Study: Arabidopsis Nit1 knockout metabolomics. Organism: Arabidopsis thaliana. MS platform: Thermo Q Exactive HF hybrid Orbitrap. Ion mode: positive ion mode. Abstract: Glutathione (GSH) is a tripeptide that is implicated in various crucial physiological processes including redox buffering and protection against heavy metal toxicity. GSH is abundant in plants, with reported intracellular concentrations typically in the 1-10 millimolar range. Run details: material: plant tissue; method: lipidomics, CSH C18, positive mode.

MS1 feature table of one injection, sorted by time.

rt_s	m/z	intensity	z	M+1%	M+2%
27	535.1816	1.1e6	1	37	-
27	345.1315	1.1e6	-	-	-
27	427.1736	9.5e5	-	-	-
27	423.1415	8.3e5	-	-	-
27	157.0835	8.2e5	-	-	-
27	152.1071	8.0e5	-	-	-
27	259.0767	7.9e5	-	-	-
27	319.1152	7.9e5	-	-	-
27	239.0682	7.8e5	-	-	-
27	406.2434	6.2e5	-	-	-
27	213.0906	6.1e5	-	-	-
27	180.0689	6.1e5	-	-	-
27	307.2633	5.2e5	-	-	-
27	144.1748	4.9e5	-	-	-
27	418.2077	4.7e5	-	-	-
27	380.1919	4.6e5	-	-	-
27	559.2885	4.7e6	1	25	-
27	409.1625	4.7e6	1	18	-
27	188.1282	4.5e6	-	-	-
27	517.2033	3.7e6	1	26	-
27	404.2281	3.5e6	1	24	-
27	464.2130	3.4e6	1	24	-
27	808.3030	3.0e6	1	51	-
27	142.1228	2.6e6	-	-	-
27	239.0916	2.6e6	-	-	-
27	404.1917	2.5e6	1	21	-
27	209.1538	2.5e6	-	-	-
27	217.1911	2.4e6	-	-	-
27	191.1431	2.4e6	-	-	-
27	221.1209	2.4e6	-	-	-
27	221.0922	2.3e6	-	-	-
27	387.2014	2.1e6	1	23	-
27	335.1604	1.9e6	-	-	-
27	371.2066	1.9e6	-	-	-
27	169.1336	1.9e6	-	-	-
27	225.1487	1.9e6	-	-	-
27	137.0962	1.8e6	-	-	-
27	133.1012	1.7e6	-	-	-
27	323.1240	1.6e6	-	-	-
27	561.3051	1.5e6	-	-	-
27	406.2073	1.5e6	-	-	-
27	192.0656	1.5e6	-	-	-
27	233.1861	1.5e6	-	-	-
27	183.1017	1.5e6	-	-	-
27	203.1101	1.4e6	-	-	-
27	124.1123	1.3e6	-	-	-
27	439.1368	1.3e6	-	-	-
27	361.1970	1.2e6	-	-	-
27	610.2135	1.2e6	-	-	-
27	348.2018	1.2e6	-	-	-
27	306.0972	9.8e5	-	-	-
27	503.3217	9.6e5	-	-	-
27	370.1216	9.4e5	-	-	-
27	298.0970	9.4e5	-	-	-
27	230.1391	9.0e5	-	-	-
27	173.1173	8.7e5	-	-	-
27	189.1275	8.5e5	-	-	-
27	416.2644	8.4e5	-	-	-
27	387.1418	8.2e5	-	-	-
27	432.2594	8.2e5	-	-	-
27	226.1438	8.1e5	-	-	-
27	371.1468	8.1e5	-	-	-
27	174.1490	7.9e5	-	-	-
27	257.1022	7.8e5	-	-	-
27	158.1176	7.8e5	-	-	-
27	302.1236	7.5e5	-	-	-
27	182.0813	7.4e5	-	-	-
27	218.1212	7.3e5	-	-	-
27	813.2581	7.1e5	1	31	-
27	427.1367	6.9e5	-	-	-
27	135.1017	6.4e5	-	-	-
27	135.1169	6.3e5	-	-	-
27	180.1019	6.3e5	-	-	-
27	149.0962	6.2e5	-	-	-
27	152.1282	6.1e5	-	-	-
27	517.1705	6.0e5	-	-	-
27	285.1101	5.9e5	-	-	-
27	151.0754	5.8e5	-	-	-
27	135.0805	5.6e5	-	-	-
27	369.1910	5.5e5	-	-	-
27	437.1215	5.1e5	-	-	-
27	189.0945	5.0e5	-	-	-
27	165.1274	4.9e5	-	-	-
27	321.1453	4.7e5	-	-	-
28	210.1701	4.6e6	-	-	-
28	240.0820	3.0e6	-	-	-
28	133.0761	2.5e6	-	-	-
28	238.2014	2.4e6	-	-	-
28	409.1835	1.7e6	1	25	-
28	215.1255	1.7e6	-	-	-
28	235.1806	1.4e6	-	-	-
28	191.0815	1.2e6	-	-	-
28	194.1151	1.1e6	-	-	-
28	153.0912	1.0e6	-	-	-
28	277.1404	9.8e5	-	-	-
28	259.1079	9.1e5	-	-	-
28	543.3144	8.6e5	-	-	-
28	211.1443	8.2e5	-	-	-
28	383.1793	7.1e5	-	-	-
28	218.1387	6.7e5	-	-	-
